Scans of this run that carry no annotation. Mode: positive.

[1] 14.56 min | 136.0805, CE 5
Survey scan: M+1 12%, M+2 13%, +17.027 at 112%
over 70%: 97.016	98.954
10 to 30%: 75.228	80.421	83.770

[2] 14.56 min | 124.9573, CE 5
over 70%: 114.945
30 to 70%: 61.009	61.978	81.037	82.917	98.954	103.013	105.060	119.879	123.010
10 to 30%: 52.076	57.023	69.962	108.055	121.067

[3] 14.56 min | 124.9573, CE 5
over 70%: 63.073	77.941	96.948

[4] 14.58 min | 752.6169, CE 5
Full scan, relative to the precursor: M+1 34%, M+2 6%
over 70%: 752.614
30 to 70%: 52.958	157.994	168.116	227.198	239.132	245.056	274.342	314.141	354.794	392.011	439.484	451.936	531.762	550.108	594.001	626.731	639.515	646.764	721.737
10 to 30%: 290.938	408.796

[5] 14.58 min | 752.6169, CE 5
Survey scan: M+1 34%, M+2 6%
over 70%: 736.965	752.613
30 to 70%: 175.139	227.200	254.861	304.868	332.789	354.183	360.432	375.807	395.141	411.921	507.702	533.285	534.461	548.981	568.040	599.798	706.277	746.513	748.964
10 to 30%: 426.248

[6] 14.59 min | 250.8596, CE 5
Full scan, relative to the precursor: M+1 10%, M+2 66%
over 70%: 82.872
30 to 70%: 91.988	112.941	132.865	193.865	209.929
10 to 30%: 72.930	79.948	86.929	135.144	140.037	149.103	153.110	171.923	182.012	191.864	192.083	199.192	223.892	226.050	227.840	235.962

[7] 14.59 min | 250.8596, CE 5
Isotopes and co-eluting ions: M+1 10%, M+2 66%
over 70%: 137.958	212.089
30 to 70%: 90.882	118.865	118.953	125.109	135.825	138.973	169.902	188.857	193.057	206.075	208.909	210.897	211.021	211.058	211.214	215.776	230.070
10 to 30%: 175.963	183.004	201.131

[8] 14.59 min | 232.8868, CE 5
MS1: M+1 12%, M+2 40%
over 70%: 95.965	101.866	156.147	173.023	191.051	191.116
30 to 70%: 73.943	95.887	101.914	111.072	121.090	122.062	128.017	157.067	158.888	158.894	161.883	176.911	188.057	188.891	191.134	205.150

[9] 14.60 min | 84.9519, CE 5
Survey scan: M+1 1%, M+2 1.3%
over 70%: 68.168	80.317
30 to 70%: 80.694

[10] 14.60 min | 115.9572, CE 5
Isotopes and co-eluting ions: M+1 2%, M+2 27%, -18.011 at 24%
over 70%: 56.432	101.948	113.270	115.957

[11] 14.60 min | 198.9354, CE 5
over 70%: 99.046	118.863	159.062	170.038	180.141
30 to 70%: 61.897	74.090	114.946	115.957	133.068	160.079	180.980	185.128	198.932

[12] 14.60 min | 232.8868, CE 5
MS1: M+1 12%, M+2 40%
over 70%: 158.885	209.116
30 to 70%: 83.043	135.062	137.036	173.900	174.097	179.100	188.895	195.934	217.172
10 to 30%: 57.039	160.876	164.114	166.101	219.958	230.251

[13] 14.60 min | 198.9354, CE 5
over 70%: 112.982	158.992	160.944
30 to 70%: 84.950	96.955	117.955	140.913	142.026	163.078	171.971	181.098	186.899
10 to 30%: 113.888	137.087

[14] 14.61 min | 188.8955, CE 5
over 70%: 55.023	110.003	162.074	166.129	169.207
30 to 70%: 65.026	65.092	75.978	84.950	85.895	90.920	105.957	118.007	121.096	135.085	160.040	162.045	184.001

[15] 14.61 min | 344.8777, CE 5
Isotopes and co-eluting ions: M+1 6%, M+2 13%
over 70%: 214.914
30 to 70%: 140.910	293.003	298.008	344.878
10 to 30%: 64.899	77.073	134.091	149.021	199.843	217.820	229.094	232.764	232.886	292.117	299.125	300.074	305.111	306.110	307.191	308.286	342.116

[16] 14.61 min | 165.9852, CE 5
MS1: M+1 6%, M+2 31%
over 70%: 84.952
30 to 70%: 98.953	124.958	126.953
10 to 30%: 111.045	115.955	123.949	126.957	128.011	144.031	156.034
up to 10%: 73.874	85.962	97.946	98.086	100.951	101.947	118.150	125.902	127.962

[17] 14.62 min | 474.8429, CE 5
over 70%: 474.841
30 to 70%: 214.915	316.958	344.877	366.158	402.435	420.329	423.390	426.223	451.247	470.245
10 to 30%: 168.138	186.996	191.017	246.137	314.051	328.893	332.000	348.810	352.138	356.804	448.045

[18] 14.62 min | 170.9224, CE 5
over 70%: 88.957	95.054	127.081	157.807
30 to 70%: 114.912	131.949	132.924	133.029	133.923

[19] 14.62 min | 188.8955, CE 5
over 70%: 149.077	151.106
30 to 70%: 107.961	118.984	121.068	135.079	149.053
10 to 30%: 103.961	161.125	174.143

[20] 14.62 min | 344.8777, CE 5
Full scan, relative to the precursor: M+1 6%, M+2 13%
over 70%: 214.912
10 to 30%: 140.916	170.925	184.114	215.201	284.913	298.340	302.982	306.810
up to 10%: 154.943	157.116	194.004	214.821	250.081	260.146	267.167	305.972	327.205	328.841

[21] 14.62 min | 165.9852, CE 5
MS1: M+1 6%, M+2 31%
over 70%: 84.951
10 to 30%: 100.950	115.956	124.958	125.977	125.982	127.961
up to 10%: 84.986	86.936	97.947	98.951	98.955	101.953	124.954	126.071	127.082	128.012	146.022	152.054

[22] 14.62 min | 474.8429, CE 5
over 70%: 214.914
30 to 70%: 474.839
10 to 30%: 138.061	220.876	251.041	251.803	289.091	305.124	332.973	344.873	351.129	367.213	369.138	393.000	395.455	429.296	433.222	436.320	448.033	448.713	451.289	459.254

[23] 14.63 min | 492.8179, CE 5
over 70%: 214.913
30 to 70%: 159.890	219.069	224.154	335.943	344.878	345.069	365.154	382.660	388.773	390.152	427.011	443.715	453.786	453.796	482.238
10 to 30%: 188.911	263.961	451.355	463.826	471.462	479.166

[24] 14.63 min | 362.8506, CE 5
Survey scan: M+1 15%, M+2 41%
over 70%: 170.922	214.916
30 to 70%: 221.881	321.844	321.883	323.865
10 to 30%: 130.121	140.911	167.990	215.915	256.774	270.008	282.151	289.253	294.113	321.154	323.225	347.965

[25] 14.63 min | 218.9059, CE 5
over 70%: 100.914	124.056	203.123
30 to 70%: 110.065	140.954	144.904	159.066	163.936	177.033	184.841

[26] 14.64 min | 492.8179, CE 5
over 70%: 287.338
30 to 70%: 214.914	276.031	443.802	492.819
10 to 30%: 208.088	335.031	344.874	378.196	388.049	400.300	404.308	413.164	428.977	433.890	436.139	440.040	450.532	453.730	453.797	455.809	480.090

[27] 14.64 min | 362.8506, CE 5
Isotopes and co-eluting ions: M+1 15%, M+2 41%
over 70%: 123.059	214.914	229.940	244.821	293.153
30 to 70%: 224.861	229.886	240.841	242.835	272.961	279.315	288.825	310.909	318.052	319.045	324.860	332.212	336.195
10 to 30%: 65.948	140.912	301.819

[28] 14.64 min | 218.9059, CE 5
over 70%: 137.954
30 to 70%: 97.924	130.056	162.875	164.989	174.915	178.935	193.136

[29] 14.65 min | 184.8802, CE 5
over 70%: 105.028
30 to 70%: 74.100	97.983	104.969	145.915	174.882
10 to 30%: 73.007	79.898	98.980	99.963	101.932	126.954	128.072	131.854	143.955	165.139	170.091	184.877

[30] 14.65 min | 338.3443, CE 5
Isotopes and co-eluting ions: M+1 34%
over 70%: 190.917
30 to 70%: 70.069	248.238	293.802	324.201

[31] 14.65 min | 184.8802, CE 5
over 70%: 167.207	170.088
30 to 70%: 99.961	101.945	139.957	140.909	140.989	141.977	160.917	168.871

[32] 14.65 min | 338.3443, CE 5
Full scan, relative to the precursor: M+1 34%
over 70%: 61.959	254.743	280.347	299.939	338.347
30 to 70%: 53.048	152.941	171.850	207.874	259.889	266.842	299.836	305.861	314.112

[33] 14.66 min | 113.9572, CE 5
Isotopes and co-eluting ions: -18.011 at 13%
over 70%: 78.992	113.957
30 to 70%: 55.984	72.929	74.921

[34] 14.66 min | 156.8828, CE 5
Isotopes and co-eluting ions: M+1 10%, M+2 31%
over 70%: 146.350	148.989
30 to 70%: 76.605	100.372	117.329	156.881

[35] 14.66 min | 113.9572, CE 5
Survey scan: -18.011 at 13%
over 70%: 70.507	84.222
30 to 70%: 51.305

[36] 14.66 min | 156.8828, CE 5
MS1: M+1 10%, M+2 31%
over 70%: 74.930
30 to 70%: 112.046

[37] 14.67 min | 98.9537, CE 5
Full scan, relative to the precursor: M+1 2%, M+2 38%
over 70%: 75.846	84.115
30 to 70%: 66.001	68.516	88.800	91.266	91.632	92.404
10 to 30%: 64.398

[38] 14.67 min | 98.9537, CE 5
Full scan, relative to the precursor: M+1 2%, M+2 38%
over 70%: 72.569
30 to 70%: 81.989

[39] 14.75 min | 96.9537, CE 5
over 70%: 53.914	57.853	66.811
30 to 70%: 62.289	66.743	67.442	75.563	86.533	87.854	95.317

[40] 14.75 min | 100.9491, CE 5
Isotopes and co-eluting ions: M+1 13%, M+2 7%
over 70%: 66.784	73.083	83.035
30 to 70%: 94.467

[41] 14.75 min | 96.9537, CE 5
over 70%: 71.369	88.377

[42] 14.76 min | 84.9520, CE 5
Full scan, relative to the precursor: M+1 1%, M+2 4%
over 70%: 52.755	52.823	56.402	77.386

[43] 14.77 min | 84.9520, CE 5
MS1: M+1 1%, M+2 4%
over 70%: 58.962	80.897
30 to 70%: 52.312

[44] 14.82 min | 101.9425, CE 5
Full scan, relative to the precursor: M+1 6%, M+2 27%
over 70%: 68.827
30 to 70%: 62.952	66.568	77.118	98.213
10 to 30%: 53.574	72.662	88.742

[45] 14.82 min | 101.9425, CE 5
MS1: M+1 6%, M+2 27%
over 70%: 75.091
30 to 70%: 55.913

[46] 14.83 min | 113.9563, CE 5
over 70%: 60.275	64.470	74.653	81.837	92.613
30 to 70%: 52.403	66.329	72.270	84.908	94.115	94.731	98.539
10 to 30%: 62.344	63.360	87.245

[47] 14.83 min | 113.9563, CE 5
over 70%: 51.503	74.294	84.168	113.956
30 to 70%: 76.808

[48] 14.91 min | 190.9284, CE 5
over 70%: 58.033	169.917	173.923
30 to 70%: 84.038	97.968	100.124	104.948	114.993	128.118	149.092	149.910	190.929

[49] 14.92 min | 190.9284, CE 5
over 70%: 122.967
30 to 70%: 71.923	83.081	124.078	128.116	132.896	150.902	159.959

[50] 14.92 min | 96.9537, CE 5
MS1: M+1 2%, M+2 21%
over 70%: 51.635	84.313	94.480
30 to 70%: 55.088	65.348	69.100	72.007	85.344
10 to 30%: 67.559	69.161	77.415

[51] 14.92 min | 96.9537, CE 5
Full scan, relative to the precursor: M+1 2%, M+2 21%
over 70%: 71.709	72.291	88.792
30 to 70%: 89.363

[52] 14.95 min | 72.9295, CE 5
over 70%: 69.057
30 to 70%: 68.448
10 to 30%: 54.996	56.524	61.464	65.738
up to 10%: 56.587	67.118

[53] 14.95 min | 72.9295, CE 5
over 70%: 67.630
30 to 70%: 57.439	57.529

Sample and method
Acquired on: Waters SYNAPT G2-S
